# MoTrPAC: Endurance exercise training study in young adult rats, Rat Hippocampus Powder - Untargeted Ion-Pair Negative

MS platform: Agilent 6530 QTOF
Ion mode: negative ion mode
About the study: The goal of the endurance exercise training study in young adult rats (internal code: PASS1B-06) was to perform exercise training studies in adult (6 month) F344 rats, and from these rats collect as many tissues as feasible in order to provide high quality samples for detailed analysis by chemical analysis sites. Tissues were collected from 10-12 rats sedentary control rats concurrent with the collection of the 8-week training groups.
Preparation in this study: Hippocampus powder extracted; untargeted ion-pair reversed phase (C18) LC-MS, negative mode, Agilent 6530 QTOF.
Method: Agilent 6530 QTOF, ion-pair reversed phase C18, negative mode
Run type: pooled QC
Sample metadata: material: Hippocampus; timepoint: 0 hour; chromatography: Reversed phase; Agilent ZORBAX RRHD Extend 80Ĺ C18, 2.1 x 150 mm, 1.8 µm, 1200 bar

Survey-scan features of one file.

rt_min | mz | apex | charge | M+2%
13.20 | 517.015 | 1.1e3 | - | -
13.20 | 770.041 | 1.0e3 | - | -
13.20 | 756.032 | 9.6e2 | - | -
13.20 | 947.059 | 9.1e2 | - | -
13.20 | 967.054 | 8.8e2 | - | -
13.20 | 943.049 | 8.6e2 | - | -
13.20 | 377.190 | 8.3e2 | - | -
13.20 | 860.066 | 7.8e2 | - | -
13.22 | 651.040 | 2.1e3 | - | -
13.22 | 731.046 | 1.9e3 | - | -
13.22 | 855.044 | 1.5e3 | - | -
13.22 | 730.040 | 1.2e3 | - | -
13.22 | 844.030 | 1.1e3 | - | -
13.22 | 606.037 | 8.5e2 | - | -
13.24 | 753.051 | 2.5e3 | - | -
13.24 | 739.043 | 2.0e3 | - | -
13.24 | 613.030 | 1.8e3 | - | -
13.24 | 779.034 | 1.7e3 | - | -
13.24 | 559.028 | 1.5e3 | - | -
13.24 | 549.014 | 1.3e3 | - | -
13.24 | 650.029 | 9.7e2 | - | -
13.24 | 700.037 | 9.6e2 | - | -
13.24 | 628.029 | 9.0e2 | - | -
13.24 | 750.034 | 8.0e2 | - | -
13.25 | 859.048 | 1.6e3 | - | -
13.25 | 861.058 | 1.5e3 | - | -
13.25 | 567.021 | 1.5e3 | - | -
13.25 | 646.033 | 1.3e3 | - | -
13.25 | 718.048 | 1.2e3 | - | -
13.25 | 557.025 | 1.2e3 | - | -
13.25 | 692.048 | 1.2e3 | - | -
13.27 | 707.043 | 2.2e3 | - | -
13.27 | 655.043 | 2.2e3 | - | -
13.27 | 619.036 | 2.0e3 | - | -
13.27 | 621.037 | 1.7e3 | - | -
13.27 | 830.047 | 1.4e3 | - | -
13.27 | 654.039 | 1.2e3 | - | -
13.27 | 664.040 | 1.2e3 | - | -
13.27 | 529.028 | 1.2e3 | - | -
13.27 | 746.037 | 1.2e3 | - | -
13.27 | 921.048 | 9.9e2 | - | -
13.27 | 820.040 | 9.9e2 | - | -
13.27 | 852.042 | 8.5e2 | - | -
13.27 | 578.035 | 8.3e2 | - | -
13.29 | 537.020 | 1.4e3 | - | -
13.29 | 732.030 | 1.3e3 | - | -
13.29 | 680.042 | 1.2e3 | - | -
13.29 | 624.029 | 1.2e3 | - | -
13.29 | 901.036 | 1.1e3 | - | -
13.29 | 925.039 | 1.1e3 | - | -
13.29 | 802.048 | 1.0e3 | - | -
13.29 | 610.035 | 9.4e2 | - | -
13.29 | 580.043 | 9.3e2 | - | -
13.30 | 765.035 | 2.3e3 | - | -
13.30 | 605.022 | 1.9e3 | - | -
13.30 | 805.035 | 1.9e3 | - | -
13.30 | 903.064 | 1.7e3 | - | -
13.30 | 646.045 | 1.6e3 | - | -
13.30 | 857.054 | 1.5e3 | - | -
13.30 | 905.051 | 1.5e3 | 1 | -
13.30 | 889.039 | 1.4e3 | - | -
13.30 | 768.052 | 1.3e3 | - | -
13.30 | 545.025 | 1.2e3 | - | -
13.30 | 915.049 | 1.1e3 | - | -
13.30 | 778.054 | 1.1e3 | - | -
13.30 | 927.049 | 9.1e2 | - | -
13.30 | 519.026 | 8.9e2 | - | -
13.30 | 933.056 | 8.1e2 | - | -
13.32 | 601.031 | 1.9e3 | - | -
13.32 | 583.035 | 1.9e3 | - | -
13.32 | 597.033 | 1.8e3 | - | -
13.32 | 795.025 | 1.8e3 | - | -
13.32 | 505.009 | 1.7e3 | - | -
13.32 | 473.010 | 1.1e3 | - | -
13.32 | 969.053 | 9.3e2 | - | -
13.32 | 497.009 | 8.9e2 | - | -
13.32 | 463.010 | 8.0e2 | - | -
13.34 | 715.044 | 2.3e3 | - | -
13.34 | 551.030 | 2.2e3 | - | -
13.34 | 819.053 | 2.1e3 | - | -
13.34 | 868.064 | 2.0e3 | - | -
13.34 | 595.033 | 1.8e3 | - | -
13.34 | 899.058 | 1.7e3 | - | -
13.34 | 881.050 | 1.5e3 | - | -
13.34 | 575.031 | 1.5e3 | - | -
13.34 | 913.053 | 1.5e3 | - | -
13.34 | 554.010 | 1.4e3 | - | -
13.34 | 402.298 | 1.3e3 | - | -
13.34 | 589.026 | 1.2e3 | - | -
13.34 | 704.041 | 1.1e3 | - | -
13.34 | 594.023 | 1.0e3 | - | -
13.34 | 588.024 | 1.0e3 | - | -
13.34 | 975.066 | 9.2e2 | - | -
13.34 | 604.021 | 9.1e2 | - | -
13.34 | 862.072 | 8.6e2 | - | -
13.35 | 651.030 | 2.8e3 | - | -
13.35 | 563.023 | 1.7e3 | - | -
13.35 | 569.019 | 1.7e3 | - | -
13.35 | 585.019 | 1.6e3 | - | -
13.35 | 772.044 | 1.3e3 | - | -
